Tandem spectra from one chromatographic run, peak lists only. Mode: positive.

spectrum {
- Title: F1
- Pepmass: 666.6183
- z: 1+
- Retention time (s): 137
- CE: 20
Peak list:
peak 59.050 / 100
peak 117.091 / 76
peak 175.133 / 25
peak 133.086 / 16
peak 233.176 / 15
peak 283.264 / 15
peak 57.034 / 10
peak 87.045 / 9
peak 115.076 / 9
peak 518.389 / 8
peak 99.081 / 7
peak 664.469 / 7
peak 521.080 / 7
peak 89.060 / 7
}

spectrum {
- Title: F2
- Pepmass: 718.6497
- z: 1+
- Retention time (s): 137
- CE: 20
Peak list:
peak 71.058 / 100
peak 71.062 / 25
peak 89.060 / 16
peak 133.086 / 15
peak 184.073 / 13
peak 259.170 / 9
peak 112.970 / 8
peak 613.641 / 8
peak 460.359 / 7
peak 355.433 / 7
peak 140.861 / 7
peak 62.031 / 7
}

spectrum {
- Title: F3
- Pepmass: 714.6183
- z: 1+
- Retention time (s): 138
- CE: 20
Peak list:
peak 283.263 / 100
peak 133.086 / 29
peak 255.232 / 25
peak 101.060 / 24
peak 89.060 / 19
peak 117.091 / 18
peak 59.050 / 17
peak 87.045 / 17
peak 361.748 / 15
peak 105.109 / 13
peak 259.203 / 12
peak 57.034 / 12
peak 200.832 / 12
peak 299.202 / 12
}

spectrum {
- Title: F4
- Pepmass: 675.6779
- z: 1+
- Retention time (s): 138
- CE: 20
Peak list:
peak 528.304 / 100
peak 323.185 / 84
peak 434.190 / 76
peak 324.189 / 72
peak 490.253 / 62
peak 267.123 / 60
peak 472.242 / 56
peak 433.186 / 55
peak 416.180 / 41
peak 546.311 / 32
peak 59.050 / 32
peak 268.126 / 31
peak 415.174 / 31
peak 489.247 / 30
}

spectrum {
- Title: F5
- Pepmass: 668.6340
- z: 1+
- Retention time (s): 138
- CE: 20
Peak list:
peak 412.311 / 100
peak 59.050 / 96
peak 117.091 / 87
peak 133.087 / 85
peak 650.537 / 73
peak 576.285 / 67
peak 199.134 / 64
peak 399.801 / 63
peak 142.926 / 58
peak 518.362 / 54
peak 281.778 / 52
peak 469.089 / 51
peak 62.959 / 49
}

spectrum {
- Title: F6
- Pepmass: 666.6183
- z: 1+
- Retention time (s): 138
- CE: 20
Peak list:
peak 59.050 / 100
peak 117.091 / 68
peak 175.133 / 35
peak 233.175 / 22
peak 283.263 / 20
peak 118.095 / 14
peak 115.076 / 10
peak 57.035 / 8
peak 87.045 / 8
peak 291.219 / 8
peak 133.086 / 8
peak 463.725 / 7
peak 205.872 / 7
peak 99.081 / 7
}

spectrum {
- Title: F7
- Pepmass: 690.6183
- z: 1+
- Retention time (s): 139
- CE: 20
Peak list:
peak 59.050 / 100
peak 378.268 / 99
peak 117.091 / 74
peak 171.138 / 56
peak 80.949 / 41
peak 89.060 / 40
peak 87.045 / 38
peak 115.075 / 33
peak 99.889 / 31
}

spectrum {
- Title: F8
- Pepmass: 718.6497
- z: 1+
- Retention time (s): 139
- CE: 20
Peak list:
peak 89.061 / 100
peak 133.086 / 96
peak 184.074 / 69
peak 259.170 / 45
peak 59.050 / 43
peak 709.915 / 41
peak 177.113 / 40
peak 77.103 / 39
peak 349.665 / 39
peak 73.030 / 35
}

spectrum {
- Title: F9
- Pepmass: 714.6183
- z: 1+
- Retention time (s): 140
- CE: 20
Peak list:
peak 283.263 / 100
peak 133.086 / 43
peak 59.050 / 27
peak 413.308 / 20
peak 89.060 / 19
peak 177.113 / 18
peak 117.091 / 16
peak 115.075 / 15
peak 61.988 / 14
peak 369.174 / 14
peak 265.778 / 12
peak 64.092 / 11
}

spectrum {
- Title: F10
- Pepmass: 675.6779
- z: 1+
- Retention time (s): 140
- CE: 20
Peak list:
peak 528.304 / 100
peak 323.185 / 92
peak 434.189 / 89
peak 324.189 / 81
peak 490.252 / 79
peak 472.241 / 69
peak 433.186 / 64
peak 267.123 / 51
peak 416.178 / 44
peak 268.127 / 34
peak 415.174 / 32
peak 489.250 / 30
peak 471.238 / 30
peak 546.317 / 28
}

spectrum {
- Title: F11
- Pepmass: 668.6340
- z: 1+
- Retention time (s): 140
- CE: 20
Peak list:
peak 412.312 / 100
peak 117.092 / 87
peak 59.050 / 66
peak 650.542 / 63
peak 89.060 / 57
peak 478.706 / 55
peak 133.086 / 47
peak 215.128 / 47
peak 227.203 / 46
peak 69.913 / 40
}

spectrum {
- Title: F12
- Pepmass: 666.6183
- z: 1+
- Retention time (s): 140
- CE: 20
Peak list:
peak 59.050 / 100
peak 117.091 / 77
peak 175.133 / 50
peak 233.175 / 26
peak 283.264 / 20
peak 115.076 / 16
peak 87.045 / 13
peak 57.034 / 12
peak 318.846 / 11
peak 176.137 / 11
peak 133.086 / 10
peak 255.232 / 10
peak 89.060 / 10
peak 118.095 / 10
}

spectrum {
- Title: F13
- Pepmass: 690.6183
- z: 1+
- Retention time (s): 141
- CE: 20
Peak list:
peak 59.050 / 100
peak 378.266 / 90
peak 117.091 / 76
peak 171.138 / 56
peak 133.086 / 50
peak 87.045 / 49
peak 452.302 / 38
peak 115.076 / 38
peak 575.209 / 34
peak 89.061 / 34
peak 538.948 / 33
peak 153.135 / 29
peak 124.859 / 29
peak 217.025 / 28
}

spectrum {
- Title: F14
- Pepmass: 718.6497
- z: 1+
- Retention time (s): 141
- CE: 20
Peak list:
peak 89.060 / 100
peak 134.089 / 65
peak 133.086 / 58
peak 177.112 / 45
peak 87.045 / 44
peak 377.745 / 40
peak 171.056 / 39
peak 195.001 / 38
peak 434.326 / 36
peak 95.996 / 35
}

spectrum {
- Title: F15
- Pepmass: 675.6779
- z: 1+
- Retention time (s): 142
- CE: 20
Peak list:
peak 528.305 / 100
peak 434.189 / 93
peak 324.189 / 87
peak 323.186 / 84
peak 490.253 / 82
peak 472.242 / 72
peak 267.123 / 59
peak 433.186 / 44
peak 416.179 / 41
peak 489.247 / 39
peak 268.126 / 35
peak 415.175 / 30
peak 59.050 / 29
peak 527.300 / 28
}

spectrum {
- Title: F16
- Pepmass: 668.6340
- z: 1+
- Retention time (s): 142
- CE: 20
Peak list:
peak 199.133 / 100
peak 412.309 / 99
peak 59.050 / 89
peak 117.092 / 50
peak 133.086 / 43
peak 215.128 / 41
peak 369.300 / 39
peak 156.072 / 36
peak 449.004 / 34
peak 204.112 / 33
peak 247.776 / 31
peak 58.085 / 30
}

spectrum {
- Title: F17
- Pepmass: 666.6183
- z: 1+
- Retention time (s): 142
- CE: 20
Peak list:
peak 59.050 / 100
peak 117.091 / 60
peak 175.133 / 36
peak 115.076 / 13
peak 283.263 / 12
peak 233.174 / 12
peak 89.061 / 11
peak 57.034 / 9
peak 176.136 / 8
peak 87.045 / 7
peak 118.095 / 6
peak 98.044 / 5
}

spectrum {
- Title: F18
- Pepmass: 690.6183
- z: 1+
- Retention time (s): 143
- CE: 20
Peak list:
peak 59.050 / 100
peak 117.092 / 75
peak 378.268 / 67
peak 184.074 / 53
peak 171.138 / 49
peak 87.045 / 48
peak 360.794 / 43
peak 233.173 / 37
peak 193.833 / 29
peak 133.086 / 28
peak 661.284 / 28
peak 258.990 / 27
peak 78.904 / 25
}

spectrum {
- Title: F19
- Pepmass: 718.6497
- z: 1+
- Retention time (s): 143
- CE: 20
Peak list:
peak 177.111 / 100
peak 133.086 / 87
peak 59.050 / 79
peak 89.060 / 77
peak 87.045 / 69
peak 184.073 / 66
peak 153.884 / 61
peak 139.032 / 59
peak 334.166 / 59
peak 372.179 / 57
peak 473.299 / 54
}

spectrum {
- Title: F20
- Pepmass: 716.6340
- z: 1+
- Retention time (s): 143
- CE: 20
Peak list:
peak 133.086 / 100
peak 89.060 / 75
peak 177.112 / 51
peak 503.306 / 32
peak 101.060 / 29
peak 59.050 / 27
peak 117.091 / 16
peak 475.196 / 14
peak 309.134 / 12
peak 385.812 / 12
peak 87.045 / 11
peak 175.133 / 10
peak 221.139 / 9
peak 365.196 / 8
}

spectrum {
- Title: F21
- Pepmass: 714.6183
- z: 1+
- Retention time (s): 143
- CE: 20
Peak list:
peak 283.262 / 100
peak 59.050 / 35
peak 117.092 / 29
peak 133.087 / 27
peak 89.061 / 26
peak 115.076 / 23
peak 563.832 / 22
peak 283.726 / 17
peak 68.026 / 17
peak 448.057 / 17
peak 126.924 / 16
peak 67.907 / 16
}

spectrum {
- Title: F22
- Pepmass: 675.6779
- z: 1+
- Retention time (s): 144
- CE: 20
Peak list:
peak 528.304 / 100
peak 323.186 / 85
peak 71.058 / 79
peak 434.190 / 78
peak 324.189 / 67
peak 490.251 / 66
peak 267.123 / 65
peak 472.241 / 59
peak 433.186 / 48
peak 416.178 / 36
peak 489.247 / 33
peak 415.175 / 32
peak 268.127 / 29
peak 527.305 / 29
}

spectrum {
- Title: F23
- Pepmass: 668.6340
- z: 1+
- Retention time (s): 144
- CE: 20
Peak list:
peak 59.050 / 100
peak 412.311 / 84
peak 650.541 / 74
peak 199.133 / 72
peak 89.060 / 54
peak 313.275 / 52
peak 369.301 / 50
peak 227.202 / 45
peak 133.086 / 41
peak 106.961 / 38
peak 117.091 / 37
peak 70.954 / 35
peak 116.891 / 34
peak 121.136 / 33
}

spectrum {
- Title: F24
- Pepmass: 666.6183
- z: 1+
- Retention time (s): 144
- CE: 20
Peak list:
peak 59.050 / 100
peak 117.091 / 84
peak 175.133 / 41
peak 233.175 / 21
peak 115.076 / 20
peak 57.034 / 14
peak 133.086 / 14
peak 283.263 / 12
peak 118.095 / 11
peak 87.045 / 10
peak 99.081 / 10
peak 176.136 / 9
peak 227.199 / 8
peak 420.020 / 8
}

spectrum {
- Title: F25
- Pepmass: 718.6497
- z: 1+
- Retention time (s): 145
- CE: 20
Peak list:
peak 133.086 / 100
peak 89.061 / 100
peak 177.113 / 72
peak 184.073 / 67
peak 59.050 / 64
peak 686.402 / 49
peak 178.117 / 46
peak 311.295 / 45
peak 389.803 / 43
peak 52.976 / 42
peak 226.256 / 42
}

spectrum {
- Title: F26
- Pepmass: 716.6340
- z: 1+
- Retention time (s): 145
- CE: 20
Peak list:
peak 133.086 / 100
peak 89.060 / 83
peak 177.112 / 53
peak 101.060 / 33
peak 59.050 / 28
peak 503.307 / 26
peak 117.091 / 20
peak 309.134 / 16
peak 475.196 / 16
peak 175.133 / 12
peak 87.045 / 12
peak 385.813 / 11
peak 221.139 / 11
peak 365.196 / 10
}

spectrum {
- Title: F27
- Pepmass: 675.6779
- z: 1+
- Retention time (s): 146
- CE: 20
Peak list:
peak 528.302 / 100
peak 434.190 / 84
peak 59.050 / 81
peak 472.241 / 74
peak 433.188 / 72
peak 117.092 / 68
peak 323.186 / 66
peak 267.124 / 62
peak 324.189 / 60
peak 490.256 / 55
peak 268.127 / 39
peak 89.061 / 34
peak 416.180 / 30
peak 471.237 / 28
}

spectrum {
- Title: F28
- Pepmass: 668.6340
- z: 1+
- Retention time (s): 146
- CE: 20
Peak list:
peak 71.059 / 100
peak 59.050 / 20
peak 71.062 / 17
peak 199.133 / 13
peak 133.086 / 13
peak 650.547 / 11
peak 412.307 / 10
peak 117.091 / 10
peak 89.060 / 10
peak 369.300 / 9
peak 102.962 / 7
peak 395.319 / 7
peak 65.965 / 5
}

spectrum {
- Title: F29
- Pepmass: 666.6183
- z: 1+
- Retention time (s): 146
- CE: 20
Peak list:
peak 59.050 / 100
peak 117.092 / 65
peak 175.133 / 40
peak 233.175 / 12
peak 115.076 / 10
peak 89.061 / 10
peak 101.097 / 9
peak 57.035 / 7
peak 87.045 / 7
peak 596.040 / 6
peak 255.230 / 6
peak 73.029 / 6
peak 631.266 / 6
peak 476.431 / 5
}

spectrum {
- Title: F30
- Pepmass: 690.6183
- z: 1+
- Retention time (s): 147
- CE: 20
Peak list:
peak 59.050 / 100
peak 117.092 / 77
peak 378.265 / 68
peak 133.087 / 59
peak 115.076 / 56
peak 175.133 / 44
peak 87.045 / 40
peak 89.061 / 36
peak 73.029 / 36
peak 171.138 / 35
peak 184.074 / 30
peak 108.968 / 29
peak 89.112 / 28
peak 126.968 / 26
}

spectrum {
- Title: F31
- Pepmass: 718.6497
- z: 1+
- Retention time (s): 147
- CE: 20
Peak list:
peak 133.086 / 100
peak 89.061 / 77
peak 184.074 / 68
peak 180.115 / 28
}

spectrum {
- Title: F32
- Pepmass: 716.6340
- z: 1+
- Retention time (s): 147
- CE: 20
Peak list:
peak 133.086 / 100
peak 89.060 / 82
peak 177.112 / 62
peak 59.050 / 48
peak 101.060 / 43
peak 503.305 / 36
peak 117.091 / 30
peak 309.134 / 24
peak 457.187 / 21
peak 175.133 / 21
peak 475.196 / 18
peak 365.197 / 16
peak 87.045 / 15
peak 385.814 / 13
}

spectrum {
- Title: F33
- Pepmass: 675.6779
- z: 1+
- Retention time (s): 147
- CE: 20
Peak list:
peak 117.092 / 100
peak 59.050 / 94
peak 434.186 / 54
peak 323.186 / 53
peak 324.187 / 48
peak 175.133 / 45
peak 528.303 / 35
peak 115.076 / 31
peak 472.244 / 29
peak 133.086 / 28
peak 490.251 / 28
peak 267.122 / 28
peak 433.188 / 25
peak 611.038 / 24
}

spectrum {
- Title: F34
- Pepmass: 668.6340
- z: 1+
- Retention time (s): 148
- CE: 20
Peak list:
peak 59.050 / 100
peak 412.307 / 67
peak 227.200 / 66
peak 199.133 / 58
peak 177.113 / 54
peak 296.198 / 46
peak 89.061 / 42
peak 117.091 / 40
peak 133.086 / 34
}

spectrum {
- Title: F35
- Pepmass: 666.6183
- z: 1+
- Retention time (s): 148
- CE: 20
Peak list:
peak 59.050 / 100
peak 117.091 / 87
peak 71.057 / 80
peak 175.133 / 36
peak 71.062 / 25
peak 233.175 / 20
peak 71.064 / 18
peak 115.076 / 18
peak 89.061 / 14
peak 73.029 / 10
peak 283.264 / 10
peak 108.086 / 10
peak 57.035 / 9
peak 118.095 / 9
}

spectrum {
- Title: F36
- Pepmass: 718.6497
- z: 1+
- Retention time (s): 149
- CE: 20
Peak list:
peak 89.060 / 100
peak 184.074 / 76
peak 133.087 / 57
peak 117.091 / 56
peak 661.287 / 55
peak 101.060 / 49
peak 377.301 / 45
peak 88.915 / 43
peak 73.029 / 41
peak 269.774 / 38
peak 65.006 / 37
peak 64.088 / 36
}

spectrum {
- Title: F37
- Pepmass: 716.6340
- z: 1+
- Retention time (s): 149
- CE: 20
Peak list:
peak 133.086 / 100
peak 101.060 / 76
peak 89.060 / 73
peak 59.050 / 65
peak 177.112 / 38
peak 117.091 / 36
peak 475.196 / 33
peak 309.133 / 32
peak 365.195 / 27
peak 175.133 / 24
peak 87.045 / 20
peak 385.813 / 20
peak 503.310 / 19
peak 233.174 / 15
}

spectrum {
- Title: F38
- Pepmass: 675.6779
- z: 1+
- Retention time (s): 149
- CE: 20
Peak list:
peak 59.050 / 100
peak 117.091 / 100
peak 528.302 / 30
peak 306.851 / 22
peak 175.133 / 22
peak 594.386 / 19
peak 57.915 / 16
peak 378.974 / 16
}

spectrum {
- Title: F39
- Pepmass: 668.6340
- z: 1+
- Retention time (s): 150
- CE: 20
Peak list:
peak 59.050 / 100
peak 199.134 / 80
peak 133.086 / 72
peak 89.060 / 66
peak 215.128 / 60
peak 369.300 / 54
peak 412.309 / 53
peak 563.501 / 50
peak 594.221 / 46
peak 138.858 / 43
peak 530.712 / 37
}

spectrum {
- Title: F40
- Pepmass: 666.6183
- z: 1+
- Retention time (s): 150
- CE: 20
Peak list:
peak 59.050 / 100
peak 117.091 / 67
peak 175.133 / 36
peak 233.175 / 15
peak 89.060 / 14
peak 283.264 / 10
peak 115.075 / 9
peak 73.029 / 8
peak 60.053 / 8
peak 133.086 / 7
peak 233.990 / 7
peak 176.137 / 7
peak 87.045 / 6
peak 633.233 / 6
}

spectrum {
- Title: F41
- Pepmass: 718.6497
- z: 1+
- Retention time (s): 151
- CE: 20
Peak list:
peak 133.086 / 100
peak 89.060 / 69
peak 129.059 / 54
peak 295.225 / 54
peak 472.490 / 52
peak 139.114 / 45
peak 214.097 / 44
}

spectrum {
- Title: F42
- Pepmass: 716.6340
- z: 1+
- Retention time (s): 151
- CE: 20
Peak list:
peak 59.050 / 100
peak 101.060 / 90
peak 89.061 / 86
peak 133.086 / 84
peak 309.134 / 69
peak 475.199 / 67
peak 117.091 / 67
peak 365.196 / 54
peak 177.113 / 40
peak 457.185 / 36
peak 415.176 / 26
peak 175.134 / 23
peak 233.176 / 23
peak 385.813 / 23
}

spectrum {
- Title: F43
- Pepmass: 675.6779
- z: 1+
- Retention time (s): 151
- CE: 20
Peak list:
peak 59.050 / 100
peak 117.091 / 82
peak 175.133 / 39
peak 357.913 / 19
peak 89.060 / 18
peak 74.996 / 18
peak 78.067 / 17
peak 53.008 / 16
peak 102.041 / 16
}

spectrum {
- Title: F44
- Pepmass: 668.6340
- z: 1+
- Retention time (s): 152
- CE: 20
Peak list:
peak 59.050 / 100
peak 117.091 / 82
peak 199.133 / 54
peak 89.060 / 52
peak 215.129 / 50
peak 227.201 / 49
peak 175.133 / 43
peak 409.333 / 40
peak 133.086 / 39
peak 177.112 / 38
peak 529.852 / 36
peak 463.684 / 33
peak 233.177 / 33
}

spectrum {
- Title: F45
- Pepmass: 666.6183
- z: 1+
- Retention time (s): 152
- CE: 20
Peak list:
peak 59.050 / 100
peak 117.091 / 74
peak 175.133 / 34
peak 233.175 / 22
peak 283.263 / 11
peak 87.045 / 9
peak 101.097 / 9
peak 57.035 / 8
peak 133.086 / 8
peak 407.305 / 7
peak 234.180 / 7
peak 115.076 / 7
peak 89.060 / 6
peak 73.030 / 6
}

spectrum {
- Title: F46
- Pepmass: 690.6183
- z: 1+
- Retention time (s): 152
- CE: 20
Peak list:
peak 71.057 / 100
peak 59.050 / 44
peak 71.061 / 29
peak 117.091 / 26
peak 71.064 / 21
peak 171.138 / 18
peak 233.174 / 13
peak 175.133 / 11
peak 73.029 / 10
peak 87.045 / 10
peak 133.086 / 9
peak 53.058 / 9
peak 80.948 / 8
peak 177.113 / 8
}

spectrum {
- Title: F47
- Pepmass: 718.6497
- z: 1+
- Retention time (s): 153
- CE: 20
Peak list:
peak 89.060 / 100
peak 133.087 / 90
peak 101.060 / 81
peak 227.201 / 78
peak 362.763 / 61
peak 95.856 / 55
peak 569.878 / 55
peak 50.967 / 53
peak 184.074 / 52
peak 420.224 / 52
peak 103.944 / 50
peak 159.083 / 49
}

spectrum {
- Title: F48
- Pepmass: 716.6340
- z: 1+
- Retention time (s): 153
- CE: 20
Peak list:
peak 101.060 / 100
peak 59.050 / 98
peak 133.086 / 69
peak 117.091 / 67
peak 475.198 / 64
peak 89.060 / 57
peak 309.133 / 56
peak 365.197 / 45
peak 177.112 / 32
peak 457.184 / 31
peak 175.133 / 29
peak 569.313 / 22
peak 415.179 / 22
peak 513.253 / 22
}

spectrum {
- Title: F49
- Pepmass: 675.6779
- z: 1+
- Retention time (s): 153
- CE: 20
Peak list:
peak 59.050 / 100
peak 117.091 / 89
peak 175.133 / 24
peak 233.175 / 22
peak 115.076 / 20
peak 306.853 / 18
peak 304.090 / 14
}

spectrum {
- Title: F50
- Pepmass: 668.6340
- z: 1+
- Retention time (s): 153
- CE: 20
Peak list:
peak 59.050 / 100
peak 117.092 / 78
peak 199.134 / 58
peak 89.060 / 49
peak 133.086 / 48
peak 227.202 / 43
peak 395.317 / 40
peak 175.133 / 40
peak 118.062 / 32
}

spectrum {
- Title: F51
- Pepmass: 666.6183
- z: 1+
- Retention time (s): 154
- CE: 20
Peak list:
peak 59.050 / 100
peak 117.091 / 72
peak 175.133 / 35
peak 233.175 / 19
peak 283.263 / 17
peak 57.034 / 16
peak 115.076 / 15
peak 101.096 / 12
peak 99.081 / 11
peak 89.060 / 10
peak 118.094 / 8
peak 133.086 / 8
peak 255.232 / 8
peak 626.016 / 7
}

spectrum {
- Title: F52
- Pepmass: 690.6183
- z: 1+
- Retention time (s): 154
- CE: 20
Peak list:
peak 59.050 / 100
peak 117.091 / 45
peak 171.138 / 31
peak 89.060 / 27
peak 73.029 / 22
peak 175.133 / 19
peak 133.086 / 18
peak 470.138 / 18
peak 360.797 / 18
peak 285.094 / 17
peak 67.023 / 16
peak 334.403 / 15
peak 93.927 / 15
peak 94.075 / 15
}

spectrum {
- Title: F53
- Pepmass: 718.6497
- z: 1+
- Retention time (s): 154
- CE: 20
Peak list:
peak 71.059 / 100
peak 71.062 / 13
peak 184.074 / 10
peak 89.060 / 10
peak 117.092 / 8
peak 59.050 / 7
peak 578.518 / 7
peak 113.959 / 6
peak 380.320 / 6
peak 268.859 / 6
peak 245.199 / 6
peak 428.328 / 5
}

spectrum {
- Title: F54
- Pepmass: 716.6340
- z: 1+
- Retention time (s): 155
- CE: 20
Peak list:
peak 59.050 / 100
peak 101.060 / 94
peak 133.086 / 53
peak 117.091 / 52
peak 175.133 / 32
peak 89.061 / 30
peak 309.134 / 26
peak 475.198 / 24
peak 233.175 / 22
peak 177.113 / 21
peak 365.197 / 20
peak 87.045 / 18
peak 385.814 / 15
peak 457.186 / 13
}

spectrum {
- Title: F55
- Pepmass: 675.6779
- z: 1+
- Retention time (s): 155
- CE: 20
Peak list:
peak 59.050 / 100
peak 117.091 / 91
peak 175.133 / 48
peak 133.086 / 26
peak 475.902 / 22
peak 609.974 / 20
peak 504.536 / 20
peak 233.175 / 20
peak 285.279 / 19
}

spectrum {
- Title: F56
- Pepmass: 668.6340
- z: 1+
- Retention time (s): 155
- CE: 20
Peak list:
peak 227.201 / 100
peak 199.133 / 98
peak 59.050 / 90
peak 369.300 / 76
peak 133.086 / 60
peak 225.247 / 57
peak 89.060 / 57
peak 117.092 / 56
peak 73.029 / 53
peak 174.812 / 46
}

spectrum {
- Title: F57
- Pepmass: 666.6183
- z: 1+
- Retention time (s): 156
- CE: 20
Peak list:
peak 59.050 / 100
peak 117.091 / 75
peak 175.133 / 38
peak 233.175 / 21
peak 283.263 / 17
peak 87.045 / 12
peak 115.076 / 11
peak 89.060 / 11
peak 99.081 / 8
peak 57.034 / 8
peak 225.140 / 7
peak 545.034 / 7
peak 436.996 / 7
peak 616.755 / 7
}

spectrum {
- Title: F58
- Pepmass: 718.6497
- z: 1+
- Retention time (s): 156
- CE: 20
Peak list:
peak 184.073 / 100
peak 66.022 / 67
peak 594.049 / 66
peak 447.007 / 64
peak 50.065 / 61
peak 181.916 / 56
}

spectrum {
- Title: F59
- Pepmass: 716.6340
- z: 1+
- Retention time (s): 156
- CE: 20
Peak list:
peak 101.060 / 100
peak 59.050 / 95
peak 71.060 / 84
peak 117.091 / 57
peak 71.056 / 53
peak 89.060 / 38
peak 133.086 / 32
peak 175.133 / 24
peak 177.112 / 21
peak 115.076 / 19
peak 385.812 / 15
peak 146.094 / 14
peak 131.089 / 14
peak 233.175 / 14
}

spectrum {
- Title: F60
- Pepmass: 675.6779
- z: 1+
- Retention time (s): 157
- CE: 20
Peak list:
peak 59.050 / 100
peak 117.092 / 87
peak 175.133 / 29
peak 233.174 / 21
peak 118.095 / 16
peak 115.075 / 16
peak 380.242 / 14
peak 451.906 / 14
peak 657.543 / 13
peak 89.061 / 13
peak 82.960 / 12
peak 287.687 / 12
peak 124.108 / 12
}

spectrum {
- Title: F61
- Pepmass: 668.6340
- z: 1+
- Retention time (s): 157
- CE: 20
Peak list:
peak 59.050 / 100
peak 215.128 / 83
peak 563.502 / 75
peak 227.201 / 67
peak 117.091 / 65
peak 133.086 / 59
peak 73.029 / 54
peak 199.133 / 52
peak 87.063 / 45
peak 329.659 / 45
peak 210.802 / 42
}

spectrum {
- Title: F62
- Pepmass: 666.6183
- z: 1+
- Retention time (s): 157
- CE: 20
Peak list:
peak 59.050 / 100
peak 117.091 / 64
peak 175.133 / 26
peak 233.174 / 17
peak 87.045 / 11
peak 283.264 / 10
peak 115.076 / 10
peak 118.095 / 9
peak 57.034 / 9
peak 343.266 / 7
peak 337.365 / 7
peak 290.185 / 6
peak 227.201 / 6
peak 74.910 / 6
}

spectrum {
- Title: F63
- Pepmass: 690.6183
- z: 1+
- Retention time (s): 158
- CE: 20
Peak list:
peak 59.050 / 100
peak 117.091 / 92
peak 171.138 / 49
peak 175.132 / 39
peak 87.045 / 34
peak 233.175 / 29
peak 306.071 / 26
peak 133.086 / 25
peak 73.030 / 24
peak 115.076 / 24
peak 388.272 / 18
peak 168.107 / 17
}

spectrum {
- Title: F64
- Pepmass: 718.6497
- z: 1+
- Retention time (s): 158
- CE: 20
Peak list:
peak 133.087 / 100
peak 59.050 / 90
peak 184.073 / 88
peak 201.133 / 72
peak 543.793 / 61
peak 379.674 / 61
peak 282.980 / 60
peak 335.706 / 59
peak 73.082 / 54
}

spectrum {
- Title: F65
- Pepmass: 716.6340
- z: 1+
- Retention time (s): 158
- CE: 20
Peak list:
peak 101.060 / 100
peak 59.050 / 98
peak 117.091 / 70
peak 133.086 / 53
peak 89.060 / 41
peak 175.133 / 36
peak 177.112 / 27
peak 385.811 / 25
peak 57.034 / 22
peak 115.076 / 20
peak 87.045 / 19
peak 233.175 / 18
peak 73.029 / 15
peak 566.239 / 13
}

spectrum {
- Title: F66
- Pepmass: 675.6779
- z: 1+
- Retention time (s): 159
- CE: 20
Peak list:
peak 59.050 / 100
peak 117.091 / 85
peak 175.133 / 32
peak 133.087 / 23
peak 78.996 / 18
peak 50.019 / 16
peak 176.138 / 16
peak 118.095 / 16
peak 184.074 / 16
peak 254.787 / 15
peak 386.203 / 14
peak 351.344 / 14
}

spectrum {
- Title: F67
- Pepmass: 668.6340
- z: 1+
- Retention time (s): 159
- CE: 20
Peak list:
peak 59.050 / 100
peak 199.134 / 64
peak 227.200 / 49
peak 117.091 / 46
peak 369.301 / 43
peak 409.333 / 38
peak 173.135 / 35
peak 87.045 / 33
peak 89.060 / 32
peak 455.067 / 30
peak 176.160 / 29
peak 95.959 / 29
peak 80.050 / 29
peak 180.122 / 26
}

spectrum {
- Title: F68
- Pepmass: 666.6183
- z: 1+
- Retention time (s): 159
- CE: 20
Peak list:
peak 59.050 / 100
peak 117.091 / 61
peak 175.133 / 31
peak 283.264 / 20
peak 115.076 / 16
peak 233.175 / 15
peak 118.095 / 12
peak 89.060 / 11
peak 57.034 / 9
peak 177.113 / 8
peak 87.045 / 8
peak 73.029 / 8
peak 176.137 / 7
peak 634.279 / 7
}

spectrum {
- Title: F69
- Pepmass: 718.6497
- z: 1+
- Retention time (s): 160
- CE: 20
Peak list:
peak 101.060 / 100
peak 59.050 / 95
peak 646.463 / 79
peak 117.091 / 77
peak 133.086 / 61
}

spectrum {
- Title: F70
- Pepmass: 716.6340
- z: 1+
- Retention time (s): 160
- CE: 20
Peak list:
peak 59.050 / 100
peak 101.060 / 99
peak 117.091 / 79
peak 133.086 / 57
peak 89.060 / 43
peak 175.133 / 43
peak 177.112 / 38
peak 385.812 / 27
peak 115.076 / 24
peak 233.175 / 23
peak 57.034 / 18
peak 73.029 / 17
peak 87.045 / 14
peak 175.115 / 13
}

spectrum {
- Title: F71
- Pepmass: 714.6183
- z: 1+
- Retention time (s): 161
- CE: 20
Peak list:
peak 283.263 / 100
peak 59.050 / 27
peak 117.091 / 21
peak 89.061 / 19
peak 679.572 / 16
peak 133.086 / 16
peak 175.133 / 9
peak 87.044 / 9
peak 108.958 / 8
peak 273.043 / 7
peak 115.076 / 7
peak 178.829 / 7
peak 227.011 / 7
peak 54.974 / 7
}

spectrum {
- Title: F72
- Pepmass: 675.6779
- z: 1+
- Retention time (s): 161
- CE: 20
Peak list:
peak 71.060 / 100
peak 59.050 / 42
peak 117.091 / 36
peak 71.055 / 24
peak 71.062 / 23
peak 175.133 / 17
peak 670.188 / 8
peak 664.144 / 7
peak 89.060 / 7
peak 71.910 / 6
peak 231.040 / 6
}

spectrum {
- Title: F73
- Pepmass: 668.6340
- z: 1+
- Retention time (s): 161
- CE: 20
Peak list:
peak 59.050 / 100
peak 133.086 / 88
peak 117.091 / 81
peak 199.133 / 65
peak 89.061 / 55
peak 227.200 / 52
peak 409.334 / 46
peak 87.045 / 43
peak 175.133 / 43
peak 115.076 / 43
peak 359.029 / 43
peak 412.309 / 35
peak 57.034 / 34
peak 363.444 / 31
}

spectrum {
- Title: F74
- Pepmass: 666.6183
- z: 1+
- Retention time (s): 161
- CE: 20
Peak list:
peak 59.050 / 100
peak 117.091 / 58
peak 175.133 / 26
peak 233.175 / 12
peak 283.264 / 10
peak 57.035 / 10
peak 115.076 / 10
peak 87.045 / 9
peak 89.060 / 7
peak 99.081 / 7
peak 234.178 / 6
peak 176.137 / 6
peak 101.096 / 6
peak 175.119 / 5
}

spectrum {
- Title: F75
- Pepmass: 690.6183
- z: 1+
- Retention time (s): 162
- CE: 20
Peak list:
peak 59.050 / 100
peak 117.091 / 66
peak 89.060 / 48
peak 115.076 / 36
peak 87.045 / 31
peak 168.107 / 29
peak 133.086 / 28
peak 175.133 / 26
peak 177.112 / 25
peak 233.176 / 25
peak 57.034 / 24
peak 171.139 / 23
peak 378.268 / 20
peak 319.882 / 17
}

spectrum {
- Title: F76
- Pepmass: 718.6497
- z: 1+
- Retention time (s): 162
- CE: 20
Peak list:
peak 184.073 / 100
peak 89.060 / 68
peak 59.050 / 59
peak 73.029 / 56
peak 586.520 / 53
peak 661.312 / 47
peak 242.926 / 44
peak 237.889 / 41
peak 289.968 / 41
}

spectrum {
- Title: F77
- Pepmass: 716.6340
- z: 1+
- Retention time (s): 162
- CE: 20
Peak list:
peak 59.050 / 100
peak 101.060 / 81
peak 117.092 / 53
peak 133.086 / 37
peak 175.133 / 37
peak 385.812 / 27
peak 89.060 / 25
peak 233.175 / 25
peak 177.112 / 25
peak 87.045 / 24
peak 57.035 / 17
peak 131.089 / 17
peak 115.076 / 17
peak 146.093 / 16
}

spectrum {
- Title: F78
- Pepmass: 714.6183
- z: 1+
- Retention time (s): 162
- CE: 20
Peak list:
peak 283.263 / 100
peak 89.060 / 20
peak 133.086 / 19
peak 59.050 / 15
peak 679.565 / 13
peak 117.091 / 12
peak 441.339 / 10
peak 413.303 / 10
peak 177.112 / 8
peak 440.382 / 6
peak 579.530 / 6
peak 469.418 / 5
peak 406.845 / 5
peak 313.274 / 5
}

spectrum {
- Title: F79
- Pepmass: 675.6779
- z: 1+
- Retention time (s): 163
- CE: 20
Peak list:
peak 59.050 / 100
peak 117.092 / 68
peak 175.133 / 37
peak 57.034 / 15
peak 115.076 / 14
peak 133.086 / 14
peak 469.111 / 13
peak 518.342 / 13
peak 89.061 / 11
}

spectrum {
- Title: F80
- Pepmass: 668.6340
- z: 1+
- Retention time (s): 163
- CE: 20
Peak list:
peak 71.060 / 100
peak 71.055 / 30
peak 71.062 / 26
peak 59.050 / 18
peak 89.061 / 15
peak 117.092 / 14
peak 133.086 / 13
peak 199.133 / 12
peak 369.299 / 10
peak 175.133 / 10
peak 412.312 / 9
peak 647.986 / 9
peak 617.711 / 9
peak 445.399 / 9
}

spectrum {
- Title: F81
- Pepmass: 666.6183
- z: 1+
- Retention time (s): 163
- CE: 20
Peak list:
peak 59.050 / 100
peak 117.091 / 66
peak 175.134 / 33
peak 283.264 / 31
peak 233.175 / 15
peak 115.076 / 12
peak 133.086 / 11
peak 57.035 / 11
peak 99.081 / 11
peak 118.095 / 10
peak 176.137 / 7
peak 184.074 / 7
peak 495.550 / 7
peak 108.067 / 6
}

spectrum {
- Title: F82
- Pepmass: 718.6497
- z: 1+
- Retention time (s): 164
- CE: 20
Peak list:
peak 184.074 / 100
peak 133.087 / 53
peak 568.332 / 52
peak 117.092 / 46
peak 423.467 / 44
peak 333.146 / 42
peak 164.121 / 40
peak 337.845 / 35
peak 77.935 / 35
peak 163.023 / 34
}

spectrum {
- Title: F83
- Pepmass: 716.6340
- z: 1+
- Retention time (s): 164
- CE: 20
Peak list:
peak 59.050 / 100
peak 101.060 / 78
peak 117.091 / 67
peak 175.133 / 42
peak 133.086 / 28
peak 89.060 / 26
peak 177.112 / 25
peak 233.174 / 25
peak 115.076 / 23
peak 385.811 / 16
peak 87.045 / 16
peak 57.035 / 15
peak 283.265 / 15
peak 131.089 / 13
}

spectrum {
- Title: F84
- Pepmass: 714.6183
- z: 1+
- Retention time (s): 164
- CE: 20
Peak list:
peak 283.263 / 100
peak 413.308 / 19
peak 133.086 / 17
peak 679.565 / 16
peak 441.337 / 15
peak 89.060 / 12
peak 59.050 / 11
peak 117.091 / 9
peak 177.112 / 7
peak 313.272 / 6
peak 341.304 / 5
peak 101.060 / 5
peak 87.045 / 5
peak 57.034 / 3
}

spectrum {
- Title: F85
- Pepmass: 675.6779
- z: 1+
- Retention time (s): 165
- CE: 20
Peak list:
peak 59.050 / 100
peak 117.091 / 82
peak 175.133 / 33
peak 115.076 / 21
peak 57.034 / 18
peak 425.912 / 16
peak 233.176 / 16
}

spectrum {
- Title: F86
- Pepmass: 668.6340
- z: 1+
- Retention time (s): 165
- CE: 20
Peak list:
peak 117.091 / 100
peak 89.060 / 90
peak 59.050 / 90
peak 133.086 / 81
peak 412.311 / 59
peak 199.132 / 50
peak 73.029 / 38
peak 284.266 / 38
peak 227.201 / 37
peak 650.546 / 33
peak 409.332 / 32
peak 470.180 / 30
}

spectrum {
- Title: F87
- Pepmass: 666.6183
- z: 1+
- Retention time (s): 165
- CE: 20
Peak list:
peak 59.050 / 100
peak 71.059 / 94
peak 117.091 / 58
peak 283.262 / 40
peak 175.133 / 25
peak 233.175 / 23
peak 71.062 / 19
peak 71.054 / 14
peak 115.076 / 14
peak 89.060 / 9
peak 101.097 / 9
peak 87.045 / 8
peak 133.085 / 8
peak 57.034 / 8
}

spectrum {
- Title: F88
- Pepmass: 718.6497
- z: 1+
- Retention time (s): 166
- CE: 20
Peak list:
peak 184.073 / 100
peak 360.940 / 43
peak 532.032 / 39
peak 376.908 / 36
peak 532.119 / 35
peak 621.785 / 34
peak 110.043 / 34
peak 50.935 / 32
peak 60.955 / 31
peak 81.022 / 30
}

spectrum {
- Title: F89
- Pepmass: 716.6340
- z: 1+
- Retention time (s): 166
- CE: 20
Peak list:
peak 59.050 / 100
peak 101.060 / 92
peak 117.091 / 68
peak 175.133 / 39
peak 133.086 / 33
peak 89.060 / 29
peak 177.112 / 26
peak 233.175 / 26
peak 385.813 / 26
peak 87.045 / 18
peak 124.081 / 14
peak 131.089 / 13
peak 57.035 / 13
peak 101.097 / 12
}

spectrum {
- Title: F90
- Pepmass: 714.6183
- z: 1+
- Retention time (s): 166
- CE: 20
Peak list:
peak 283.263 / 100
peak 413.308 / 64
peak 441.339 / 58
peak 679.566 / 44
peak 133.086 / 20
peak 89.060 / 18
peak 313.273 / 17
peak 59.050 / 17
peak 579.535 / 14
peak 117.091 / 13
peak 341.304 / 9
peak 157.066 / 9
peak 101.060 / 9
peak 177.112 / 8
}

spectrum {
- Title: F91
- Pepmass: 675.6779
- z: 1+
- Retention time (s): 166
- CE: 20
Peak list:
peak 59.050 / 100
peak 117.091 / 83
peak 175.133 / 37
peak 115.076 / 18
peak 422.066 / 15
peak 133.086 / 14
peak 57.034 / 13
peak 262.194 / 13
peak 58.022 / 12
}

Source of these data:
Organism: Homo sapiens
MS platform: Thermo Q Exactive Plus Orbitrap
Material: adipose tissue
Clinical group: obese
Run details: depot location: Visceral
Data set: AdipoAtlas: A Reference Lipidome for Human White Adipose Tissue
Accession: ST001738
